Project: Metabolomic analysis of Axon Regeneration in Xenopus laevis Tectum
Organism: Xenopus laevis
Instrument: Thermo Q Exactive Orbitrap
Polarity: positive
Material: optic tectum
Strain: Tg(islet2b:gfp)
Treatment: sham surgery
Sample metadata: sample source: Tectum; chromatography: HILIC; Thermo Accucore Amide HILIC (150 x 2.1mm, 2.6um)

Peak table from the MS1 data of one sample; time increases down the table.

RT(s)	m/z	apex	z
8	193.181	4.6e5	-
8	116.143	4.6e5	-
8	481.261	4.4e5	-
8	71.074	4.4e5	-
8	71.082	4.4e5	-
8	313.320	4.2e5	-
8	786.475	4.2e5	1
8	87.094	4.2e5	-
8	195.122	4.1e5	-
8	144.138	4.1e5	-
8	202.180	4.0e5	-
8	214.216	4.0e5	-
8	165.138	4.0e5	-
8	181.133	3.9e5	-
8	439.221	3.9e5	-
8	370.367	3.9e5	-
8	258.278	3.9e5	-
8	155.154	3.9e5	-
8	752.513	3.9e5	-
8	117.102	3.8e5	-
8	74.072	3.8e5	-
8	126.128	3.7e5	-
8	242.247	3.7e5	-
8	356.315	3.5e5	-
8	368.351	3.5e5	-
8	773.443	3.5e5	-
8	276.268	3.5e5	-
8	120.081	3.5e5	-
8	240.966	3.5e5	-
8	172.979	3.4e5	-
8	222.169	3.4e5	-
8	434.266	3.4e5	-
8	136.112	3.4e5	-
8	495.089	3.4e5	-
8	400.305	3.3e5	-
8	145.133	3.3e5	-
8	336.273	3.3e5	-
8	82.053	3.2e5	-
8	90.092	3.2e5	-
8	585.287	3.2e5	-
8	807.403	3.2e5	-
8	340.393	3.1e5	-
8	294.278	3.1e5	-
8	703.377	3.1e5	-
8	389.250	3.1e5	-
8	268.211	3.0e5	-
8	130.123	3.0e5	-
8	564.357	3.0e5	-
8	425.286	3.0e5	-
8	669.417	3.0e5	-
8	405.052	2.9e5	-
8	128.143	2.8e5	-
8	106.065	2.8e5	-
8	462.297	2.8e5	-
8	416.284	2.7e5	-
8	387.086	2.7e5	-
8	226.951	2.7e5	-
8	560.414	2.7e5	-
8	91.054	2.6e5	-
8	479.095	2.6e5	-
8	240.268	2.5e5	-
8	830.500	2.5e5	-
8	328.320	2.4e5	-
8	296.243	2.4e5	-
8	608.384	2.4e5	-
8	205.191	2.4e5	-
8	85.077	2.4e5	-
8	97.040	2.3e5	-
8	141.102	2.2e5	-
8	176.143	2.2e5	-
8	250.201	2.2e5	-
8	299.305	2.2e5	-
8	428.336	2.2e5	-
8	310.273	2.1e5	-
8	140.068	2.1e5	-
8	550.627	2.1e5	-
8	303.141	2.1e5	-
8	713.443	2.1e5	-
8	501.218	2.0e5	-
8	196.144	2.0e5	-
8	271.151	2.0e5	-
8	389.176	2.0e5	-
8	291.216	2.0e5	-
8	148.096	2.0e5	-
8	285.289	2.0e5	-
8	283.174	2.0e5	-
8	594.375	2.0e5	-
8	289.140	1.9e5	-
8	340.357	1.9e5	-
8	280.190	1.9e5	-
8	391.192	1.9e5	-
8	316.320	1.9e5	-
8	747.403	1.9e5	-
8	174.185	1.9e5	-
8	169.133	1.8e5	-
8	334.286	1.8e5	-
8	796.539	1.8e5	-
8	168.151	1.7e5	-
8	106.086	1.7e5	-
8	181.170	1.7e5	-
8	604.440	1.6e5	-
8	525.287	1.6e5	-
8	376.356	1.6e5	-
8	455.195	1.6e5	-
8	144.102	1.5e5	-
8	817.468	1.5e5	-
8	114.066	1.4e5	-
10	121.016	8.8e5	-
10	115.123	5.1e5	-
10	550.349	3.1e5	-
10	110.071	2.9e5	-
10	482.403	1.5e5	-
10	271.274	1.1e5	-
11	87.723	1.6e5	-
11	87.723	1.5e5	-
11	87.727	1.0e5	-
11	87.719	9.8e4	-
12	342.101	1.5e5	-
13	132.003	9.6e5	-
13	146.018	5.2e5	-
13	524.315	3.4e5	-
13	345.230	3.2e5	-
13	173.078	2.9e5	-
13	613.370	2.2e5	-
13	156.042	1.8e5	-
13	569.344	1.3e5	-
13	526.430	1.3e5	-
13	417.207	1.2e5	-
13	474.290	1.2e5	-
13	508.320	1.1e5	-
13	468.388	9.8e4	-
20	105.042	7.1e5	-
23	488.357	1.2e6	1
23	566.344	1.2e6	1
23	132.102	1.2e6	-
23	346.310	1.1e6	1
23	610.370	1.1e6	1
23	261.130	1.1e6	1
23	118.086	1.1e6	-
23	324.150	1.1e6	1
23	620.435	1.1e6	1
23	116.107	1.0e6	-
23	153.138	9.7e5	-
23	432.279	9.6e5	1
23	654.396	9.3e5	1
23	349.182	9.1e5	1
23	342.336	9.0e5	1
23	123.079	8.9e5	-
23	100.112	8.8e5	-
23	597.339	8.5e5	1
23	522.318	8.5e5	1
23	144.982	8.3e5	-
23	365.156	8.3e5	1
23	228.268	8.1e5	1
23	326.377	8.0e5	1
23	587.273	7.9e5	1
23	318.278	7.6e5	1
23	553.312	7.5e5	1
23	664.462	7.3e5	1
23	698.423	7.1e5	1
23	337.146	7.1e5	1
23	296.294	7.0e5	1
23	89.116	6.8e5	-
23	328.232	6.6e5	-
23	409.182	6.6e5	-
23	641.365	6.5e5	1
23	106.046	6.5e5	-
23	277.113	6.4e5	1
23	130.159	6.4e5	-
23	675.326	6.3e5	1
23	132.003	6.3e5	-
23	493.312	6.2e5	1
23	119.118	6.2e5	-
23	444.331	6.1e5	1
23	196.206	6.1e5	1
23	476.305	5.9e5	1
23	631.300	5.9e5	1
23	208.118	5.7e5	-
23	321.130	5.7e5	-
23	270.279	5.7e5	-
23	313.198	5.4e5	1
23	312.289	5.4e5	-
23	708.488	5.3e5	1
23	478.292	5.2e5	1
23	527.273	5.2e5	1
23	393.208	5.1e5	1
23	453.209	5.0e5	-
23	314.304	4.9e5	-
23	308.242	4.9e5	-
23	543.247	4.9e5	1
23	509.286	4.8e5	1
23	81.988	4.8e5	-
23	155.144	4.7e5	-
23	685.391	4.6e5	-
23	141.138	4.5e5	-
23	483.247	4.5e5	1
23	182.190	4.4e5	1
23	242.284	4.4e5	-
23	449.286	4.3e5	-
23	372.258	4.3e5	-
23	215.125	4.3e5	-
23	537.339	4.3e5	1
23	368.424	4.1e5	-
23	146.980	4.1e5	-
23	121.974	4.0e5	-
23	719.351	4.0e5	1
23	240.180	3.9e5	-
23	330.315	3.9e5	-
23	302.284	3.8e5	-
23	101.108	3.8e5	-
23	331.208	3.8e5	-
23	366.291	3.8e5	-
23	212.149	3.7e5	-
23	102.055	3.6e5	-
23	742.449	3.6e5	1
23	348.325	3.6e5	-
23	94.066	3.5e5	-
23	114.128	3.5e5	-
23	270.315	3.5e5	-
23	97.076	3.4e5	-
23	338.260	3.4e5	-
23	371.091	3.4e5	-
23	129.139	3.4e5	-
23	108.081	3.3e5	-
23	581.365	3.2e5	1
23	127.123	3.2e5	-
23	71.074	3.2e5	-
23	472.362	3.2e5	1
23	277.104	3.1e5	-
23	91.054	3.1e5	-
23	499.221	3.0e5	-
23	571.299	3.0e5	-
23	520.332	3.0e5	-
23	172.169	2.9e5	-
23	786.475	2.9e5	1
23	437.235	2.9e5	1
23	497.235	2.8e5	-
23	160.133	2.8e5	-
23	239.148	2.8e5	-
23	158.154	2.8e5	-
23	258.279	2.7e5	-
23	340.320	2.7e5	-
23	255.156	2.7e5	-
23	233.078	2.6e5	-
23	763.378	2.6e5	-
23	172.979	2.6e5	-
23	516.388	2.6e5	1
23	312.362	2.5e5	-
23	195.122	2.4e5	-
23	186.185	2.4e5	-
23	280.299	2.4e5	-
23	374.341	2.3e5	-
23	729.417	2.3e5	-
23	251.185	2.3e5	-
23	296.243	2.2e5	-
23	272.294	2.2e5	-
23	506.323	2.2e5	1
23	116.143	2.2e5	-
23	104.104	2.2e5	-
23	254.284	2.2e5	-
23	752.514	2.1e5	1
23	144.138	2.1e5	-
23	169.170	2.1e5	-
23	313.320	2.1e5	-
23	71.082	2.1e5	-
23	400.305	2.1e5	-
23	560.415	2.1e5	-
23	465.260	2.1e5	-
23	121.016	2.1e5	-
23	268.211	2.1e5	-
23	188.164	2.0e5	-
23	200.200	2.0e5	-
23	250.201	2.0e5	-
23	106.065	2.0e5	-
23	481.261	2.0e5	-
23	625.391	2.0e5	-
23	615.326	1.9e5	1
23	387.086	1.9e5	-
23	405.260	1.9e5	-
23	222.170	1.9e5	-
23	428.336	1.9e5	-
23	97.040	1.9e5	-
23	416.284	1.9e5	-
23	369.428	1.9e5	-
23	336.274	1.9e5	-
23	228.232	1.8e5	-
23	659.352	1.8e5	-
23	117.102	1.8e5	-
23	214.216	1.8e5	-
23	564.357	1.8e5	-
23	183.149	1.8e5	-
23	193.181	1.7e5	-
23	285.290	1.7e5	-
23	425.286	1.7e5	-
23	140.068	1.7e5	-
23	150.127	1.7e5	-
23	128.143	1.7e5	-
23	242.247	1.7e5	-
23	525.287	1.7e5	-
23	550.349	1.6e5	-
23	439.221	1.6e5	-
23	495.089	1.6e5	-
23	205.191	1.6e5	-
23	122.096	1.6e5	-
23	90.092	1.6e5	-
23	340.357	1.6e5	-
23	434.266	1.5e5	-
23	280.190	1.5e5	-
23	165.138	1.5e5	-
23	226.951	1.4e5	-
23	657.396	1.4e5	-
23	796.540	1.4e5	-
23	462.297	1.4e5	-
23	85.077	1.4e5	-
23	173.078	1.4e5	-
23	155.154	1.3e5	-
23	202.180	1.3e5	-
23	830.500	1.3e5	-
23	156.042	1.3e5	-
23	482.404	1.3e5	-
23	405.052	1.3e5	-
23	176.143	1.2e5	-
23	181.169	1.2e5	-
23	594.376	1.2e5	-
23	106.086	1.2e5	-
23	120.081	1.2e5	-
23	299.305	1.1e5	-
23	271.274	1.1e5	-
23	136.112	1.1e5	-
23	347.130	1.1e5	-
23	460.310	1.1e5	-
23	114.066	1.1e5	-
23	368.288	1.0e5	-
23	148.133	1.0e5	-
23	326.253	1.0e5	-
23	526.430	1.0e5	-
23	169.133	1.0e5	-
23	141.102	1.0e5	-
23	389.250	1.0e5	-
23	276.268	9.7e4	-
27	87.092	2.1e5	-
28	255.156	1.3e6	-
28	685.391	1.3e6	1
28	537.339	1.3e6	1
28	172.980	1.3e6	-
28	543.247	1.3e6	1
28	127.123	1.3e6	-
28	160.133	1.3e6	-
28	330.315	1.3e6	1
28	449.286	1.2e6	1
28	437.235	1.2e6	-
28	497.235	1.2e6	-
28	719.352	1.2e6	1
28	338.260	1.2e6	-
28	172.169	1.2e6	-
28	527.273	1.1e6	1
28	114.128	1.1e6	-
28	158.154	1.1e6	-
28	348.325	1.1e6	1
28	742.449	1.1e6	1
28	372.258	1.1e6	-
28	483.247	1.1e6	1
28	472.362	1.1e6	1
28	708.488	1.1e6	1
28	254.284	1.1e6	-
28	520.332	1.1e6	1
28	144.138	1.1e6	-
28	228.232	1.0e6	-
28	239.148	1.0e6	-
28	251.185	1.0e6	-
28	173.078	1.0e6	-
28	270.315	1.0e6	-
28	91.054	9.9e5	-
28	571.300	9.8e5	1
28	302.284	9.7e5	-
28	280.299	9.5e5	-
28	313.320	9.3e5	-
28	340.320	9.1e5	-
28	374.341	9.0e5	-
28	169.170	8.9e5	-
28	226.951	8.8e5	-
28	140.068	8.7e5	-
28	188.164	8.5e5	-
28	122.096	8.4e5	-
28	272.294	8.3e5	-
28	150.128	8.3e5	-
28	240.967	8.3e5	-
28	200.201	8.2e5	-
28	336.274	8.2e5	-
28	148.097	8.2e5	-
28	581.365	8.2e5	1
28	296.243	8.1e5	-
28	186.185	8.1e5	-
28	371.091	8.0e5	-
28	465.260	8.0e5	-
28	155.154	8.0e5	-
28	136.112	7.8e5	-
28	506.323	7.8e5	1
28	312.362	7.8e5	-
28	786.475	7.7e5	1
